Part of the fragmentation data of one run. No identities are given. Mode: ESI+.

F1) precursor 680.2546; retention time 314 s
337.1007	37
338.1072	9
365.1336	100
366.1383	26

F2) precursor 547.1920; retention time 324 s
233.0749	11
337.1029	100
338.1081	20

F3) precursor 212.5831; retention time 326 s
81.0726	7
105.0290	100
106.0297	6
116.0004	11
119.0787	6
136.0433	6
145.9241	6
149.0543	42
151.0213	5
187.0354	6
194.9100	6
199.0467	13
201.0421	6

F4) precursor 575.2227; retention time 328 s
149.0764	5
261.1065	31
262.1136	16
304.8511	5
337.1034	68
338.1003	10
365.1342	100
366.1355	17
369.1437	4
381.1092	5
454.0164	5
473.0429	5
492.8919	6
572.7129	5

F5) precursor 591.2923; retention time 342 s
271.9644	4
277.1725	100
278.1794	23
279.1784	6
281.0372	5
294.8807	4
296.8571	5
337.1016	36
338.1011	8
365.3185	5
462.9897	4
477.1051	4
512.9197	4
554.9213	5

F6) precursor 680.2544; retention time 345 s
337.1030	49
338.1084	9
365.1335	100
366.1365	24

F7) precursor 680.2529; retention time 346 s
337.1021	52
338.1056	9
365.1339	100
366.1369	24

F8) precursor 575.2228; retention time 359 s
105.0286	5
157.0822	6
174.0676	5
233.0746	10
233.1050	8
261.1071	53
262.1088	7
307.1705	5
325.1879	7
337.1013	78
338.1116	27
365.1340	100
366.1376	30
457.0496	5

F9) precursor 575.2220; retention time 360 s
233.0762	8
261.1079	28
262.1109	5
306.7933	4
318.9846	5
326.9958	4
337.1017	91
338.1052	6
339.1093	5
365.1342	100
366.1374	30
460.9002	4
484.7755	4
519.0690	3

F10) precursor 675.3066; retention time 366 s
149.0612	3
163.0728	10
337.1039	51
365.1314	100
366.1394	5
437.1918	12

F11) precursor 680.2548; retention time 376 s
337.1026	54
338.1056	11
365.1334	100
366.1370	23

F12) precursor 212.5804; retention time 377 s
105.0293	100
106.0316	17
137.1257	6
145.0448	6
149.0574	22
150.9681	5
152.0164	5
157.1082	5
172.9403	5
199.0405	10
200.0350	8
201.0529	8

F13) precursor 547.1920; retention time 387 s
233.0755	18
337.1024	100
338.1089	25

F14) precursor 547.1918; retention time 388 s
233.0766	13
234.0849	3
337.1039	100
338.1071	30

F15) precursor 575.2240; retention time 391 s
105.0304	11
199.0660	6
233.0780	5
261.0319	7
261.1049	43
262.1070	8
273.8821	5
308.9847	5
337.0997	94
338.1065	14
365.1348	100
366.1414	36
436.8718	8
512.7954	5

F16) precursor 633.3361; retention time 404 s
149.0596	9
164.9395	6
177.1156	7
179.0723	7
319.2224	100
320.2310	15
321.1790	6
321.2332	5
337.1052	36
338.1085	14
342.8134	6
365.1387	8
469.0464	6
596.9645	6

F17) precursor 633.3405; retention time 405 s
112.1077	3
230.9226	3
291.2142	4
295.2228	4
317.1775	3
318.2072	3
319.1565	3
319.2198	100
320.2220	11
321.2292	6
337.1059	17
365.1380	3
495.2670	3
495.4599	4

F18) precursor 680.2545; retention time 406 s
337.1022	38
338.1056	8
365.1339	100
366.1386	18

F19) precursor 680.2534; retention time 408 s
337.1033	52
338.1058	10
365.1348	100
366.1365	20

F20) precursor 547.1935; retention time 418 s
233.0766	15
337.1032	100
338.1091	15

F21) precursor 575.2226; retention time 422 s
180.0006	5
207.1314	5
261.1051	36
263.1187	5
337.1007	86
338.1028	8
350.6751	5
351.1748	5
365.1352	100
365.3031	6
366.1446	16
367.1481	6
407.0457	6
410.9728	4

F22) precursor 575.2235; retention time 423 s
105.0275	3
196.8642	4
233.0722	9
259.0887	8
261.1075	32
262.1150	5
308.3025	6
337.1023	91
338.1073	7
365.1346	100
366.1340	15
374.9941	4
492.8027	4
503.3130	4

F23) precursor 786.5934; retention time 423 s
184.0703	100
219.1352	11
271.0791	7
337.1029	15
365.1319	13
383.9270	8
416.7266	7
418.9242	7
445.9383	6
506.9448	6
520.8126	5
708.9104	7
732.8912	6
760.2436	7

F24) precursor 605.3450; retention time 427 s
152.0670	3
266.1125	4
267.1153	4
291.1907	8
291.2275	25
292.2233	5
321.2415	3
337.1020	100
338.1094	27
339.1016	6
341.0838	4
352.8637	4
365.1318	27
462.1034	4

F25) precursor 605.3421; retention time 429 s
291.2263	11
292.2289	6
318.8403	3
337.1035	100
338.1052	24
339.1103	3
365.1363	14

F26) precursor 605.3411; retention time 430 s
89.0566	4
176.1374	4
261.1135	6
291.2274	30
292.2313	6
298.9607	3
330.8953	4
337.0617	3
337.1035	100
338.1047	20
365.1333	8
366.1400	7
373.0688	4
524.0215	3

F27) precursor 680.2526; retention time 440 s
337.1027	47
338.1086	13
365.1335	100
366.1361	25
367.1439	3

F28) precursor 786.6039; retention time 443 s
184.0703	100
233.0811	7
234.0868	8
276.8713	6
309.9579	7
337.1057	34
446.2347	9
446.7405	7
548.0818	7
567.3017	7
671.8160	6
749.0453	7
783.5582	8
786.5956	6

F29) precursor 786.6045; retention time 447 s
184.0695	100
185.0755	6
221.1479	10
337.0961	15
365.3163	6
423.7781	6
445.2313	11
446.2475	13
476.7990	6
491.0336	8
602.8204	9
628.7135	7
691.6488	7
766.4658	6

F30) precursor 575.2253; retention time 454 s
164.9267	7
233.0737	19
261.1071	58
262.1126	10
284.8508	8
337.1001	100
338.1030	10
351.0721	6
365.1346	86
366.1383	30
378.8506	6
393.0446	6
466.8740	7
498.2756	6

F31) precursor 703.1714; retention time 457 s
81.0696	6
117.0890	6
163.0770	12
184.0488	5
184.0712	14
234.2258	6
270.8647	6
337.1038	9
337.2683	5
364.2603	7
365.1334	100
506.1637	6
514.6937	6
573.3746	5

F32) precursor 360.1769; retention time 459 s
91.0513	4
105.0284	100
106.0295	11
118.9698	3
160.0721	4
163.0705	46
164.9093	3
217.0753	5
254.9617	3
258.1697	3
357.2475	3
358.2439	8
358.3299	3

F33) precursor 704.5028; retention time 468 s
184.0721	14
365.1331	100
366.1377	22
563.5042	5

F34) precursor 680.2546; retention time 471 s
337.1026	41
338.1057	8
365.1335	100
366.1370	21
367.1369	3

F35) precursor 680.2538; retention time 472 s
337.1020	51
338.1059	10
365.1336	100
366.1371	25
367.1383	3

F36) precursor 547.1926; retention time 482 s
233.0791	11
337.1021	100
338.1053	24

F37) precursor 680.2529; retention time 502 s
337.1019	43
338.1052	11
365.1338	100
366.1381	23
367.1407	3

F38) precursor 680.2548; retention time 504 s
337.1029	48
338.1053	11
365.1340	100
366.1380	24

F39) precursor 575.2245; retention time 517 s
121.0979	4
139.0313	3
233.0775	6
237.1088	3
261.1060	40
264.8511	3
278.8899	4
337.1016	100
338.1074	14
339.1030	6
362.2154	3
365.1345	82
366.1354	20
395.3734	3

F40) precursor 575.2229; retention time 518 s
90.9737	4
224.8669	3
232.9153	4
233.0738	5
234.0852	4
261.1064	46
262.1112	5
264.1234	4
337.1023	100
338.1049	14
365.1334	58
366.1418	4
367.1455	5
572.7750	3

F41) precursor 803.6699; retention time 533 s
133.0817	7
146.9815	6
158.9649	7
184.0708	100
263.2512	13
310.2809	6
337.0956	14
360.7574	6
501.6839	7
551.2249	8
591.4759	6
638.5060	8
639.6117	6
803.6628	8

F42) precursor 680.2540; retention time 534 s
337.1024	46
338.1057	9
365.1342	100
366.1381	20

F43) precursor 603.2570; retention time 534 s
90.9726	7
97.0611	7
175.0270	6
203.8930	6
213.1071	9
261.1126	30
263.1262	8
283.2594	7
287.2720	6
337.1006	9
365.1321	100
366.1332	19
394.8317	8
452.7723	9

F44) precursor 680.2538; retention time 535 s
337.1017	45
338.1074	9
365.1339	100
366.1378	21
367.1395	3

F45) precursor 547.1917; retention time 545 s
173.1289	4
177.1070	3
231.0713	3
233.0741	15
236.0862	4
252.0995	4
337.1018	100
338.1036	22
435.2127	3

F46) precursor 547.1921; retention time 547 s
233.0775	12
234.0724	4
283.2567	7
337.1023	100
338.1024	31

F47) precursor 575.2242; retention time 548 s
158.9602	4
184.8832	4
205.0813	4
248.1665	4
259.0864	12
261.1048	46
262.1107	7
263.1089	4
319.2549	4
337.1027	100
338.1056	12
365.1346	67
366.1378	16
366.3510	5

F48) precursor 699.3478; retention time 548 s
137.1029	4
157.1167	9
163.0716	10
168.0554	5
184.0696	31
252.8690	5
264.8549	5
284.0048	4
337.1039	100
338.1104	22
352.2634	4
359.9724	5
361.1786	4
367.2543	4

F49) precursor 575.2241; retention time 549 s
164.9162	9
176.1469	5
184.0669	6
215.0517	5
233.0823	9
261.1068	78
262.1072	17
263.1238	6
337.0997	96
338.1060	27
365.1327	100
365.1917	5
366.1375	23
367.1364	4

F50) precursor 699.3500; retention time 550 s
117.0872	8
184.0709	56
227.1975	6
275.1941	7
279.1251	6
337.1019	100
338.1039	26
339.0990	8
339.2785	8
365.1472	7
385.2415	12
395.7946	6
563.3819	7
680.4728	7

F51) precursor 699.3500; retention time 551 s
85.0951	5
86.0915	11
108.0804	5
115.0696	5
163.0703	8
184.0701	33
252.9118	5
262.1031	5
298.9730	5
306.2807	6
337.1029	100
338.1083	18
358.2607	5
642.6826	6

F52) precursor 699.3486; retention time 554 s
117.0860	15
124.9968	7
163.0712	25
184.0695	57
317.0141	9
337.1045	100
338.1070	16
339.1139	10
339.2865	12
389.2457	10
426.7624	8
447.2863	18
504.6933	7
589.0508	9

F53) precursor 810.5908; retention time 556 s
146.9785	16
164.9893	17
184.0730	65
283.2622	100
284.2673	27
337.0956	14
505.3174	13
603.5291	14
625.5227	19
749.4990	12
751.5164	11
806.5548	14
808.5803	16
808.7122	11

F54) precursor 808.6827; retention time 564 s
146.9766	28
184.0712	50
203.1780	9
283.2601	100
284.2714	10
285.2690	12
297.1060	10
337.1119	11
339.2947	9
625.5286	10
626.5183	9
752.5175	9
804.6252	10
808.6824	12

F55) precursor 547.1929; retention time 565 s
133.9716	4
162.8989	6
205.0849	5
233.0776	24
261.1291	6
268.8455	4
283.2560	8
284.8093	6
301.2134	4
337.1016	100
338.1048	32
339.1118	6
389.2673	4
438.7781	4

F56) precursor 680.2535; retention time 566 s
337.1024	44
338.1076	9
365.1344	100
366.1378	21
367.1443	4

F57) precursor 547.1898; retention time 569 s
149.0583	3
218.0946	3
233.0737	15
276.0088	3
283.2667	7
337.1028	100
338.1052	16
366.1298	4

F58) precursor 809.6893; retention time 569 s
113.1282	7
137.0907	8
177.1123	11
184.0697	52
283.2605	100
284.2652	10
327.2845	8
365.1350	10
603.5272	8
603.5608	7
625.4899	9
625.5340	8
749.5080	8
750.5245	8

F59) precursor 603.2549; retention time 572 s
159.0989	11
184.8830	16
233.0245	9
242.8417	12
261.1087	43
262.1065	17
273.1304	9
318.9938	9
319.1888	13
337.1119	10
365.1346	100
366.1418	9
366.2261	12
435.1077	9

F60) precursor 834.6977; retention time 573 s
133.0808	14
183.1979	8
184.0713	9
271.2568	9
300.7979	8
309.2771	100
310.2744	16
311.2915	13
345.1400	8
438.8600	8
521.4664	11
533.7589	9
611.8942	8
652.6241	8

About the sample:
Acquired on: maXis
Study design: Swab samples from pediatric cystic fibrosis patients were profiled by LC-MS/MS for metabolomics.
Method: maXis LC-MS/MS
Run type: blank
Study: Pediatric CF samples
Tags: Cystic fibrosis, pediatric
Repository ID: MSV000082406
